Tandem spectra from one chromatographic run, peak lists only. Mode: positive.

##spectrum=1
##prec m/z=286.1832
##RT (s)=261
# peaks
145.0504(4.21)
158.0600(21.67)
159.0694(100.00)
160.0734(17.74)
162.0562(26.54)
172.0755(37.62)
173.0789(8.90)
174.0583(7.89)
175.0632(17.43)
176.0710(5.94)
183.0677(8.23)
184.0756(43.90)
185.0837(13.26)
186.0867(22.36)
198.0927(40.21)
199.0951(13.71)
202.0877(4.27)
212.1057(9.84)
226.1273(4.75)
240.1394(7.59)
284.2010(17.86)
286.1807(86.67)

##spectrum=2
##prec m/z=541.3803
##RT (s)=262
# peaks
270.1852(100.00)
271.1873(17.87)
272.2009(77.20)
273.2052(11.93)
286.1843(4.47)

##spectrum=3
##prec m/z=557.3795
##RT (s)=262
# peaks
159.0686(3.54)
176.0600(3.67)
184.0739(4.05)
196.9163(3.92)
199.1048(3.29)
270.1873(100.00)
271.1893(15.55)
272.2010(37.79)
273.2012(11.13)
274.2100(3.92)
284.2012(6.32)
286.1787(44.63)
287.1871(11.63)
288.0736(3.41)
288.2003(34.38)
289.2026(11.63)
297.1999(3.41)
299.1040(4.93)
310.8696(4.80)
322.9195(5.69)
329.8749(4.30)
401.1018(3.79)

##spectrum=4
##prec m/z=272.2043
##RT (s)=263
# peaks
158.0600(1.44)
159.0695(41.85)
160.0724(5.52)
168.0800(2.88)
172.0771(19.54)
173.0819(4.70)
184.0770(24.49)
185.0829(13.55)
186.0891(5.41)
198.0919(2.79)
270.1875(36.38)
272.2024(100.00)

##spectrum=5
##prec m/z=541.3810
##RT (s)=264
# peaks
270.1859(100.00)
271.1862(13.67)
272.2010(88.72)
273.2030(8.52)

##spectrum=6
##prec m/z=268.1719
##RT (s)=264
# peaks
159.0685(36.60)
168.0806(10.88)
172.0759(24.58)
184.0768(100.00)
185.0834(49.05)
186.0915(13.61)
198.0913(9.30)

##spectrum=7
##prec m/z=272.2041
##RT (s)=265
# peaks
158.0616(2.09)
159.0696(45.21)
160.0726(4.96)
168.0819(4.42)
172.0767(22.27)
173.0808(5.22)
184.0772(26.22)
185.0830(12.44)
186.0889(4.88)
198.0908(3.54)
199.0966(1.85)
270.1874(44.92)
272.2029(100.00)

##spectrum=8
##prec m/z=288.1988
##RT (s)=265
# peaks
146.0608(2.13)
158.0608(8.47)
159.0693(55.18)
160.0722(6.41)
162.0551(13.53)
172.0762(14.37)
173.0832(2.59)
175.0628(5.47)
176.0713(3.27)
183.0700(5.73)
184.0765(20.18)
185.0812(6.71)
186.0880(12.21)
188.0691(4.28)
198.0911(20.32)
199.0951(3.69)
200.1017(3.14)
212.1083(4.42)
226.1223(2.35)
240.1412(2.27)
286.1808(31.45)
288.1970(100.00)

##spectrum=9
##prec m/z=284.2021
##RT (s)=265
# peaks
146.0607(7.00)
156.0792(6.42)
158.0604(24.00)
159.0699(48.51)
160.0747(10.58)
162.0556(16.04)
172.0767(20.84)
173.0829(4.99)
174.0575(6.04)
175.0631(14.38)
176.0728(9.33)
183.0692(16.87)
184.0766(70.26)
185.0822(19.30)
186.0615(18.25)
188.0703(6.14)
198.0921(100.00)
199.0987(13.87)
212.1075(18.98)
226.1236(8.02)
240.1376(12.05)
284.2006(11.38)

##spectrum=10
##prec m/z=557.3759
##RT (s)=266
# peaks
159.0660(4.05)
162.0572(3.75)
270.1869(100.00)
271.1908(30.27)
272.2019(63.72)
273.2047(10.80)
284.1965(3.45)
286.1796(80.81)
287.1834(10.49)
288.1968(36.13)
289.1960(4.95)

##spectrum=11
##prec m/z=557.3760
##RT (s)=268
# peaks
144.0468(3.70)
162.0573(4.07)
173.0875(4.44)
174.0111(4.56)
185.0828(6.66)
186.0975(3.08)
188.0737(4.07)
191.8071(3.33)
200.1138(3.70)
212.1001(3.33)
270.1863(100.00)
271.1885(30.32)
272.1996(73.10)
273.2072(14.55)
274.2070(4.07)
278.0900(4.32)
284.1915(6.54)
286.1799(81.64)
287.1857(26.39)
288.2004(39.09)
289.1960(4.44)
301.2359(3.70)

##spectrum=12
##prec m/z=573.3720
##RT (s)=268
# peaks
107.0864(4.99)
132.0596(3.52)
162.0491(4.26)
240.1416(3.96)
258.9885(3.96)
272.2050(5.58)
273.1945(3.96)
284.1982(6.90)
285.2003(3.96)
286.1801(100.00)
287.1850(30.69)
288.1965(61.38)
289.2070(13.66)
300.2160(4.41)
307.0943(4.11)
330.8487(3.96)
334.1263(4.26)
354.9232(3.82)
355.8365(5.73)
409.1724(3.67)
469.1260(5.43)
489.8941(4.41)

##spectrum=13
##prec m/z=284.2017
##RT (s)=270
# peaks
145.0508(9.51)
156.0814(8.59)
158.0598(19.02)
159.0684(80.42)
160.0764(11.57)
162.0563(18.79)
171.0685(9.28)
172.0741(35.06)
175.0604(13.51)
183.0701(20.51)
184.0760(60.01)
185.0826(15.12)
186.0588(26.12)
188.0722(11.57)
198.0920(80.66)
199.1006(13.98)
200.1031(13.51)
202.0929(10.42)
212.1031(14.55)
226.1240(20.85)
240.1392(10.88)
284.2028(100.00)

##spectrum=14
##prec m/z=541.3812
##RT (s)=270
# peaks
269.2597(3.18)
270.1862(90.33)
271.1915(12.71)
272.2025(100.00)
273.2037(11.52)

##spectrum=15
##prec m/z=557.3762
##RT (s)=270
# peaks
120.0829(4.86)
159.0691(10.10)
172.0745(4.49)
185.0876(5.80)
242.1512(5.98)
270.1879(80.18)
271.1891(27.10)
271.2765(7.10)
272.1065(6.35)
272.2017(100.00)
273.2041(16.44)
284.2019(66.16)
285.2038(5.98)
286.1814(54.93)
288.1926(44.12)
289.2008(34.77)
296.1943(8.60)
298.2175(8.41)
313.3027(5.61)
342.1319(4.67)
378.1560(5.05)
479.8732(4.67)

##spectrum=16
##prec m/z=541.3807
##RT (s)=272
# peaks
270.1868(100.00)
271.1888(16.63)
272.2019(76.12)
273.2043(7.94)

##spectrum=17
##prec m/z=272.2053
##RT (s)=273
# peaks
159.0694(60.45)
160.0724(6.28)
168.0809(3.94)
172.0773(25.51)
173.0817(6.16)
184.0771(28.42)
185.0827(12.43)
186.0902(5.94)
198.0920(2.31)
270.1873(36.06)
272.2038(100.00)

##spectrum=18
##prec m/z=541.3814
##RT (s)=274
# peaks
270.1858(77.39)
271.1901(16.54)
272.2007(100.00)
273.2043(9.54)

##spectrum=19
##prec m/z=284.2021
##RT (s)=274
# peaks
128.0614(7.20)
132.0666(7.84)
146.0599(31.57)
147.0531(6.99)
156.0364(6.57)
158.0573(7.63)
159.0689(100.00)
160.0958(6.57)
162.0542(13.56)
170.0980(6.99)
172.0759(34.33)
174.0628(7.84)
175.0640(41.94)
176.0700(14.62)
184.0728(56.79)
187.0559(8.90)
188.0663(21.40)
198.0891(29.44)
200.0741(10.38)
254.1485(8.26)
282.1753(8.26)
284.2012(68.02)

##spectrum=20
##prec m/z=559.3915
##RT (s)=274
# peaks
270.1862(47.92)
271.1935(12.82)
272.2003(100.00)
273.2052(18.49)
288.1949(80.62)
289.1957(12.06)
298.2188(4.59)

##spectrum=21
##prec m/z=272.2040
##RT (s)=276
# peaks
145.0523(1.31)
159.0692(36.11)
160.0709(4.96)
168.0814(2.97)
172.0759(16.16)
173.0798(2.98)
175.0643(5.67)
184.0765(18.90)
185.0845(10.39)
186.0872(6.26)
188.0698(1.46)
270.1853(28.88)
272.2033(100.00)

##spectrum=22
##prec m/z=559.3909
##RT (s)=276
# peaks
173.0793(3.60)
214.1195(3.27)
230.9660(4.84)
255.2276(3.60)
270.1836(50.78)
271.1937(4.50)
272.2031(29.27)
273.2079(11.04)
274.1780(5.29)
286.1791(3.94)
288.1961(100.00)
289.1995(3.60)
290.1941(5.18)
298.2185(27.15)
299.2198(12.39)
413.4646(6.20)

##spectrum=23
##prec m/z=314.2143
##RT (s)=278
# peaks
158.0605(13.76)
159.0682(76.95)
160.0733(13.64)
162.0549(11.78)
172.0757(63.53)
173.0805(7.94)
174.0557(9.17)
175.0614(10.89)
176.0694(9.48)
184.0757(33.25)
185.0805(5.43)
186.0861(8.07)
188.0698(8.51)
196.0778(6.48)
198.0940(8.65)
202.0835(5.47)
216.1033(6.93)
226.1226(5.16)
296.2010(10.41)
297.2077(5.43)
312.2266(5.34)
314.2137(100.00)

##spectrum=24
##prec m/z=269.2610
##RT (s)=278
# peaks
159.0679(41.50)
160.0753(3.64)
168.0781(9.99)
172.0756(32.03)
173.0823(4.88)
184.0749(100.00)
185.0820(46.09)
186.0881(13.46)
198.0842(3.29)
200.1004(3.29)

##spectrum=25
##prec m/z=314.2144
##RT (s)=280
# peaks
158.0587(16.91)
159.0695(72.75)
160.0756(10.00)
162.0547(17.70)
172.0755(57.28)
173.0825(9.41)
174.0542(7.30)
175.0641(18.57)
176.0694(9.12)
184.0751(31.35)
185.0827(7.22)
186.0889(7.42)
188.0704(9.76)
198.0910(15.16)
199.0952(5.20)
202.0861(4.84)
210.0902(7.22)
212.1049(5.00)
216.1040(5.87)
224.1074(5.55)
296.1997(12.85)
314.2112(100.00)

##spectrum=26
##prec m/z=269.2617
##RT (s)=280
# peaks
156.0762(3.60)
159.0683(70.41)
160.0670(8.53)
168.0788(11.87)
172.0755(40.41)
173.0791(14.66)
174.0528(5.33)
182.0558(4.40)
184.0772(100.00)
184.1961(3.87)
185.0832(66.11)
186.0883(18.01)
187.0882(6.40)
194.0555(4.13)
198.0918(10.40)
199.1009(8.14)
200.1043(3.07)
205.9349(3.47)
214.1189(3.33)

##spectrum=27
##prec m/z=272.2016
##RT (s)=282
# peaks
146.0584(3.27)
147.0688(5.00)
159.0683(47.66)
160.0729(4.24)
161.0688(1.68)
172.0749(17.93)
173.0793(5.58)
174.0511(2.39)
175.0618(23.72)
184.0753(26.42)
185.0826(17.04)
186.0848(3.53)
187.1059(1.68)
188.0687(4.87)
189.0715(1.85)
198.0884(3.19)
199.0961(2.98)
200.0997(1.97)
214.0888(1.59)
262.9218(2.85)
270.1839(48.66)
272.2014(100.00)

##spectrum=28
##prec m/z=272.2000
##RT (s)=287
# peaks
93.0615(1.78)
132.0817(1.51)
146.0633(3.35)
147.0717(4.21)
159.0679(18.20)
160.0699(3.45)
161.0474(1.62)
168.0784(2.81)
172.0795(7.99)
173.0835(2.86)
174.0623(1.57)
175.0640(25.22)
176.0605(2.38)
184.0755(17.27)
185.0801(14.90)
186.0873(5.78)
188.0696(12.20)
189.0792(5.02)
241.1197(1.67)
266.9579(1.84)
270.1869(34.67)
272.1999(100.00)

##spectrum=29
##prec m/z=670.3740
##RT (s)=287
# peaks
83.0361(15.55)
85.0284(24.79)
153.1246(17.22)
166.0577(14.28)
201.0799(18.48)
203.0312(19.32)
207.0162(15.97)
211.1311(28.98)
219.0159(14.71)
239.0527(14.28)
245.1035(15.55)
263.0357(22.69)
268.1360(16.81)
315.1082(78.56)
331.1517(27.32)
333.1280(16.81)
381.2575(100.00)
392.1913(15.97)
503.2484(34.86)
519.2042(16.81)
527.3195(36.13)
537.2283(36.96)

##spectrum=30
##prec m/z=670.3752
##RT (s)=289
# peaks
85.0340(16.43)
129.0600(30.98)
146.0505(15.03)
167.0088(15.97)
182.9984(14.55)
191.0262(17.37)
200.9986(15.97)
203.0239(30.05)
211.1342(35.67)
263.0418(21.59)
298.2182(23.94)
315.1060(100.00)
318.1324(15.49)
333.1172(24.41)
373.1773(15.03)
373.3374(18.77)
381.2577(57.28)
382.2327(17.37)
391.1642(23.01)
409.1938(19.71)
503.2450(63.38)
527.3168(25.83)

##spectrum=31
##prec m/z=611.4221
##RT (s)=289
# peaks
162.0575(6.10)
197.0869(7.85)
210.1000(8.43)
216.1015(9.01)
230.1338(6.68)
296.1992(43.02)
297.2068(7.27)
297.2887(9.01)
298.2193(100.00)
299.2219(20.94)
300.2241(21.80)
304.1974(8.14)
312.2120(7.56)
313.2351(15.99)
314.2128(99.71)
315.2203(33.42)
316.2205(6.98)
329.1470(7.27)
331.1506(6.98)
351.9638(6.68)
430.0363(8.72)
576.9595(8.14)

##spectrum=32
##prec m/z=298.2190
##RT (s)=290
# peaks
145.0605(3.52)
146.0613(4.38)
159.0685(59.47)
160.0734(8.05)
162.0573(3.47)
172.0770(48.66)
173.0817(8.65)
175.0639(8.40)
183.0676(8.25)
184.0764(21.08)
185.0812(6.54)
186.0921(7.04)
196.0757(10.31)
198.0916(4.18)
199.0963(7.95)
210.0926(22.40)
211.0979(7.15)
212.1096(5.64)
224.1094(4.38)
225.1171(4.18)
296.1994(60.21)
298.2171(100.00)

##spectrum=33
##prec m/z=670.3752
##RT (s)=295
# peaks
85.0302(10.98)
129.0603(22.30)
171.1393(15.64)
203.0227(17.47)
211.1344(23.29)
221.0400(16.81)
245.0355(19.80)
263.0450(29.44)
305.1337(13.81)
315.1071(57.42)
317.1266(15.14)
329.1234(12.31)
333.1208(13.81)
335.1412(11.82)
347.1374(11.98)
381.2651(100.00)
382.2623(15.14)
409.1733(65.58)
503.2535(37.94)
527.3243(38.11)
537.2276(33.11)
561.2946(11.82)

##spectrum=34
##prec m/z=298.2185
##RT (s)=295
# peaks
145.0508(5.63)
158.0629(2.96)
159.0683(64.11)
160.0727(8.41)
168.0763(3.67)
172.0760(41.77)
173.0844(4.44)
174.0572(2.78)
176.0865(2.73)
183.0711(2.37)
184.0765(34.06)
185.0823(12.85)
186.0900(6.28)
188.0652(3.61)
198.0888(7.94)
199.0914(2.84)
200.1013(3.73)
202.0845(3.79)
210.0916(8.06)
212.1108(4.39)
296.2043(8.71)
298.2187(100.00)

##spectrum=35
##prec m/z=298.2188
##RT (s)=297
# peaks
159.0688(28.93)
160.0704(4.29)
162.0571(1.49)
168.0783(5.36)
172.0769(28.76)
173.0850(5.03)
174.0503(1.79)
175.0624(2.71)
183.0672(4.61)
184.0764(27.25)
185.0837(14.47)
186.0902(6.16)
189.0802(1.43)
196.0735(1.85)
198.0905(5.98)
199.1005(2.26)
210.0899(3.07)
211.0963(2.38)
224.1104(1.19)
225.1039(1.73)
296.1987(6.93)
298.2180(100.00)

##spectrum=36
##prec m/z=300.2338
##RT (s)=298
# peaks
159.0684(35.86)
160.0717(3.24)
168.0800(2.85)
172.0759(22.17)
173.0805(5.18)
184.0743(22.58)
185.0816(15.82)
186.0876(6.08)
198.0931(4.48)
298.2177(59.77)
300.2328(100.00)

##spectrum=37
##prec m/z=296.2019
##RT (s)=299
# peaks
158.0573(4.66)
159.0674(64.45)
168.0804(14.07)
172.0755(37.96)
173.0801(5.25)
183.0662(16.56)
184.0755(100.00)
185.0834(53.86)
186.0911(20.98)
196.0811(6.83)
198.0933(16.06)
201.1065(3.33)
210.0935(11.16)
211.0993(9.16)
212.1063(7.08)
254.1486(3.16)
296.2013(22.81)

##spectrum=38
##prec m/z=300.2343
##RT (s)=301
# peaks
159.0685(31.27)
160.0728(5.47)
168.0817(2.79)
172.0760(18.24)
173.0810(6.14)
184.0760(24.38)
185.0838(10.13)
186.0897(4.68)
198.0909(2.86)
298.2176(51.27)
300.2334(100.00)

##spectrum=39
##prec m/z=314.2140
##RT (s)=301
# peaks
146.0602(6.68)
158.0600(7.19)
159.0681(55.27)
160.0698(6.25)
162.0567(18.14)
172.0762(19.25)
174.0526(5.69)
175.0621(22.77)
176.0697(5.01)
184.0762(27.00)
185.0803(7.53)
186.0875(11.21)
188.0694(11.81)
198.0905(19.64)
199.0935(5.78)
200.1042(5.09)
202.0851(5.09)
227.1020(7.53)
245.1068(12.28)
263.1164(5.05)
312.2329(35.08)
314.2128(100.00)

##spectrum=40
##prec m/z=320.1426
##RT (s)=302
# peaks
121.0413(7.71)
159.0576(12.50)
160.0499(7.18)
162.0529(8.51)
173.0098(8.78)
173.0775(29.52)
174.0528(6.12)
175.0634(7.45)
176.0684(5.05)
177.9765(6.92)
187.0905(6.92)
219.0718(6.12)
219.1851(6.65)
227.0587(6.65)
228.1068(5.85)
237.0790(5.85)
253.0117(6.92)
262.0538(5.58)
292.0902(5.32)
317.1195(5.05)
317.2299(100.00)
318.2354(26.07)

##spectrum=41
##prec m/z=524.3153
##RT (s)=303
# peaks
85.0282(22.09)
107.0863(11.92)
129.0406(11.05)
142.0340(10.75)
143.0031(10.17)
203.0206(24.13)
211.1301(59.33)
212.1369(12.50)
221.0361(21.80)
221.1040(23.55)
245.1071(40.99)
263.1161(24.13)
287.1196(18.02)
305.1211(24.41)
318.1381(11.33)
329.1241(13.37)
357.1908(61.04)
379.2188(10.75)
380.3646(11.63)
381.2614(100.00)
381.3847(9.88)
409.1628(19.19)

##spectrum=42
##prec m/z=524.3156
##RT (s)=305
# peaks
85.0323(14.00)
116.9874(10.86)
158.9915(10.68)
169.0513(14.18)
171.1361(12.52)
185.0121(15.10)
203.0179(18.42)
211.1296(32.96)
245.0342(19.15)
245.1046(20.26)
263.0446(24.68)
263.1150(19.34)
271.1136(14.73)
287.1198(15.47)
305.1146(14.55)
329.1337(11.97)
347.1237(14.00)
349.1648(14.37)
357.1882(71.83)
381.2621(100.00)
391.1652(11.60)
409.1727(26.71)

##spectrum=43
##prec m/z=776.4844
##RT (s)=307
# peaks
129.0585(21.28)
153.1277(23.40)
171.1338(14.89)
172.2241(17.02)
203.0207(15.75)
245.0397(28.52)
263.0486(17.44)
263.1245(18.30)
281.1478(20.00)
305.1284(16.17)
313.1318(24.26)
329.1252(18.30)
331.1324(15.75)
373.1596(20.42)
409.1644(38.72)
410.1739(21.28)
451.7865(21.28)
543.2871(44.68)
561.2902(100.00)
562.3007(51.07)
563.2893(26.39)
585.3506(31.05)

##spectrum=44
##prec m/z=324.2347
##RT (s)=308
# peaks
120.0403(6.29)
158.0569(6.29)
159.0677(45.97)
160.0686(9.04)
172.0757(75.63)
173.0827(8.25)
178.0271(6.88)
184.0728(67.19)
184.1426(7.66)
185.0760(16.70)
186.0928(13.95)
190.0273(6.88)
196.0759(9.82)
198.0884(54.00)
199.0909(16.89)
200.1064(8.25)
210.0896(10.80)
212.1085(12.38)
224.1000(8.64)
225.1107(6.48)
226.1214(10.41)
324.2318(100.00)

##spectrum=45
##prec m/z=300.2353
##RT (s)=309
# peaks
159.0688(34.20)
160.0729(3.33)
168.0827(3.56)
172.0765(19.23)
173.0811(5.15)
184.0767(20.23)
185.0829(9.47)
186.0912(5.18)
198.0905(1.92)
298.2177(36.91)
300.2342(100.00)

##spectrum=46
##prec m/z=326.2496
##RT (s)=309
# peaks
158.0597(2.51)
159.0695(24.32)
160.0822(2.29)
171.2224(2.07)
172.0758(41.11)
173.0793(17.88)
177.0426(3.60)
183.0703(6.27)
184.0757(20.78)
185.0844(7.36)
186.0908(6.27)
190.0280(4.20)
196.0696(2.62)
198.0924(25.24)
199.0967(9.70)
216.1010(2.29)
225.1134(2.02)
239.1512(2.02)
242.1555(2.73)
252.0396(2.02)
324.2333(54.30)
326.2477(100.00)

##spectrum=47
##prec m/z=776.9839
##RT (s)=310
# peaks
85.0341(30.27)
153.1259(38.65)
171.1413(18.32)
216.0917(15.93)
221.0294(19.52)
245.0358(14.34)
263.0486(20.32)
290.1548(13.94)
305.1334(23.11)
329.1186(13.55)
340.0123(13.15)
357.2203(23.11)
366.2275(19.52)
378.2599(13.55)
391.1562(17.13)
415.2408(14.34)
420.3095(15.93)
543.2687(49.00)
544.2830(17.53)
561.2996(100.00)
562.3154(23.11)
622.2925(15.14)

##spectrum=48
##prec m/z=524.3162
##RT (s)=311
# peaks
71.0511(20.79)
153.1306(31.18)
159.9948(18.82)
169.0474(22.47)
170.9974(15.73)
177.0004(15.73)
187.0603(17.42)
201.0012(15.45)
203.0251(18.26)
211.1306(67.43)
221.0301(32.86)
227.0880(15.45)
245.1043(40.72)
263.0392(15.17)
263.1190(22.19)
269.0997(22.75)
357.1825(81.20)
381.2558(100.00)
391.1583(15.73)
409.1771(26.68)
415.2385(22.19)
433.2392(15.17)

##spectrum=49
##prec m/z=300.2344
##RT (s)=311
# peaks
105.0450(2.25)
131.0726(1.80)
147.0689(2.13)
159.0684(24.21)
160.0801(2.00)
165.0489(1.74)
168.0803(1.80)
172.0769(20.41)
173.0830(3.28)
174.0532(2.70)
176.0603(1.80)
183.0638(2.00)
184.0772(21.96)
185.0812(14.16)
186.0947(8.50)
198.0944(4.70)
203.0960(2.19)
214.1199(4.32)
245.1158(3.35)
254.9423(2.13)
298.2181(42.50)
300.2329(100.00)

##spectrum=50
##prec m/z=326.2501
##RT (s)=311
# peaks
159.0685(9.23)
160.0724(3.97)
161.0760(1.81)
172.0756(43.75)
173.0828(11.96)
174.0807(2.58)
183.0702(3.77)
184.0755(15.86)
185.0842(6.13)
186.0898(3.66)
196.0755(1.92)
197.0805(2.09)
198.0921(14.01)
199.1005(4.88)
200.1059(2.68)
210.0886(3.49)
212.1089(4.98)
213.1088(1.99)
214.1264(2.79)
226.1189(3.52)
324.2331(42.29)
326.2501(100.00)

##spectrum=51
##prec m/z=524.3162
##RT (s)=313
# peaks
161.0162(10.47)
169.0460(15.21)
177.0016(14.71)
187.0531(11.72)
203.0206(32.67)
211.1313(93.99)
221.0290(12.22)
227.0986(15.47)
245.0334(12.47)
245.1061(16.71)
263.0490(38.65)
263.1197(20.95)
264.1170(12.72)
281.1165(16.71)
305.1270(21.45)
329.1241(11.97)
355.2226(17.21)
357.1877(86.77)
381.2617(100.00)
391.1556(10.47)
409.1728(19.45)
415.2332(13.46)

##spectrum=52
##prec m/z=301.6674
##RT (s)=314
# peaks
131.9714(16.19)
142.9850(18.43)
159.0654(49.16)
161.0684(13.96)
168.0839(16.76)
169.0770(13.96)
172.0725(25.70)
173.0815(22.34)
174.0803(18.43)
175.0653(100.00)
185.0509(13.96)
194.0377(18.99)
200.0682(14.52)
204.1003(20.10)
212.2482(16.19)
219.0623(16.19)
229.1477(18.43)
242.1603(17.87)
245.1052(44.13)
263.1217(16.19)
281.1270(22.34)
299.2244(64.76)

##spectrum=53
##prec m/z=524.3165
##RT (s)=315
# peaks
85.0327(11.74)
153.1273(10.94)
169.0487(16.13)
171.1381(13.23)
182.9962(10.94)
187.0615(9.85)
201.0101(9.75)
203.0225(11.34)
211.1297(80.32)
221.1027(14.62)
227.0969(17.71)
245.1042(35.03)
263.0503(26.37)
263.1160(20.40)
287.1125(13.73)
305.1252(27.76)
317.1324(13.64)
357.1875(100.00)
381.2603(82.37)
391.1745(9.95)
409.1719(21.59)
415.2369(19.10)

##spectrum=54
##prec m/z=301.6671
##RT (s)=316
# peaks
142.9852(28.04)
172.0740(100.00)
173.0493(40.23)
175.0665(80.46)
176.0601(30.49)
185.0871(57.30)
186.0509(28.04)
188.0748(45.11)
200.0774(26.84)
202.0930(60.97)
203.1091(31.71)
219.0625(62.19)
227.0973(37.81)
243.0640(25.61)
244.1284(35.36)
245.0356(24.39)
245.1277(36.58)
246.1150(35.36)
263.1178(34.14)
286.1791(30.49)
298.2228(50.00)
299.2122(84.09)

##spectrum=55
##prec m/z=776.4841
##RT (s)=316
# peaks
85.0316(21.58)
147.0717(15.28)
245.0380(13.67)
263.0421(34.89)
263.1152(15.47)
269.1154(13.31)
287.1208(10.61)
305.1231(13.49)
317.1292(11.87)
329.1254(10.25)
331.1476(10.43)
391.1577(11.69)
409.1827(10.61)
410.1771(10.25)
415.2369(20.14)
433.2444(17.98)
451.2840(26.27)
543.2866(53.08)
544.2840(17.09)
561.2924(100.00)
562.2982(40.82)
755.4967(11.87)

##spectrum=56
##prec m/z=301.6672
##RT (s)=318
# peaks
124.9910(56.06)
143.0461(51.52)
146.0578(50.00)
159.0715(68.20)
160.0700(50.00)
162.0570(40.90)
164.0347(39.41)
172.0740(45.47)
174.0561(60.62)
175.0610(87.89)
177.0764(36.37)
191.0660(50.00)
192.0541(40.90)
198.0898(56.06)
209.0843(40.90)
227.0930(65.16)
237.0791(36.37)
243.0739(36.37)
245.1054(90.94)
263.1143(60.62)
284.1706(39.41)
299.2143(100.00)

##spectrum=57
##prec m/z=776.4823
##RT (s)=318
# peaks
85.0341(16.72)
129.0543(16.38)
171.1364(17.75)
203.0205(26.27)
227.0877(19.46)
263.0432(26.27)
287.1077(16.38)
305.1196(22.52)
317.1270(17.07)
329.1345(17.41)
357.7077(20.48)
366.2272(27.64)
373.1393(19.46)
391.1588(17.75)
409.1802(27.98)
433.2398(18.09)
451.2932(15.01)
543.2859(74.76)
561.2874(100.00)
562.3049(37.21)
563.2909(15.36)
585.3592(21.15)

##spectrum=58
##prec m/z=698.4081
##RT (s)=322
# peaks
85.0275(15.52)
153.1278(13.79)
185.0174(16.26)
203.0245(11.33)
211.1295(16.02)
227.0296(11.82)
239.1572(20.45)
263.0493(14.53)
287.1176(10.84)
305.1266(13.79)
305.6874(11.58)
313.1249(11.08)
315.1038(37.43)
333.1175(13.05)
409.2902(100.00)
410.2915(16.75)
503.2449(22.41)
519.1883(11.58)
531.2740(11.82)
537.2173(29.57)
555.3482(40.14)
589.3078(11.33)

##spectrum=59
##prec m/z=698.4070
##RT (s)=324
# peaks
98.9750(19.62)
149.0618(19.62)
177.0085(20.25)
184.0479(22.16)
185.0176(18.98)
207.0248(22.16)
263.0453(45.58)
263.1176(31.01)
271.1707(22.79)
289.0154(22.16)
313.1368(20.25)
315.1080(100.00)
333.1089(19.62)
349.1580(28.49)
391.1709(32.91)
406.2884(28.49)
409.1881(41.77)
409.2910(76.56)
503.2582(36.72)
519.2213(24.05)
555.3510(72.80)
565.7440(20.25)

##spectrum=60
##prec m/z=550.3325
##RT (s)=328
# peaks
211.1345(74.41)
228.1021(14.16)
237.1178(15.98)
245.1078(20.09)
253.1126(22.83)
260.1756(19.63)
263.0492(18.73)
267.7070(13.70)
271.1184(26.03)
286.1720(14.61)
288.2028(13.70)
289.1339(36.99)
305.1192(23.29)
313.1399(13.70)
323.1364(23.74)
337.0792(13.70)
341.6705(14.61)
357.1896(41.55)
370.0175(16.89)
379.1588(17.81)
407.2788(100.00)
409.1719(20.09)

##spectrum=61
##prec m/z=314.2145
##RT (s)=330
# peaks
146.0573(10.92)
147.0803(4.39)
159.0672(20.64)
162.0572(5.73)
168.0842(4.93)
174.0549(12.78)
175.0645(15.71)
176.0674(7.86)
177.0003(4.39)
186.0560(10.39)
187.0523(4.39)
188.0697(29.69)
189.0735(14.92)
200.0762(7.19)
207.0748(5.06)
230.1140(5.19)
242.9052(4.93)
245.1057(7.86)
246.0946(4.53)
263.1170(6.66)
312.1993(10.12)
314.2171(100.00)

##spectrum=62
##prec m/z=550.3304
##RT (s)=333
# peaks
116.9878(12.24)
129.0518(24.83)
179.1438(17.83)
187.0575(22.73)
211.1384(27.27)
214.0913(11.89)
245.1103(29.03)
253.1184(13.28)
260.1650(12.24)
265.1382(18.53)
288.1866(13.99)
305.1248(17.14)
329.1350(12.24)
331.1502(16.78)
357.1872(100.00)
358.1880(16.78)
393.1635(12.59)
407.2769(59.42)
408.2832(15.04)
409.1769(19.58)
416.4767(13.64)
547.3850(13.28)

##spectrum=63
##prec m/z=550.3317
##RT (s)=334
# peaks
85.0282(12.37)
169.0523(10.61)
187.0562(14.90)
203.0185(10.61)
211.1294(95.95)
221.1050(21.22)
245.1095(18.69)
253.1132(12.62)
263.0456(37.38)
271.1244(18.43)
272.1268(17.18)
281.1315(13.64)
287.1203(17.42)
305.1270(23.99)
317.1240(24.74)
318.1310(9.59)
357.1905(67.43)
358.1828(14.65)
391.1666(11.87)
407.2802(100.00)
409.1738(28.03)
442.2521(10.61)

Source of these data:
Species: Pseudomonas aeruginosa
Mass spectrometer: microTOF LC
Genotype: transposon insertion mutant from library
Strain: PA14
Extract: ethyl acetate/methanol
Dataset: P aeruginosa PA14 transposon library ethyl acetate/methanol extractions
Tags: proteomics
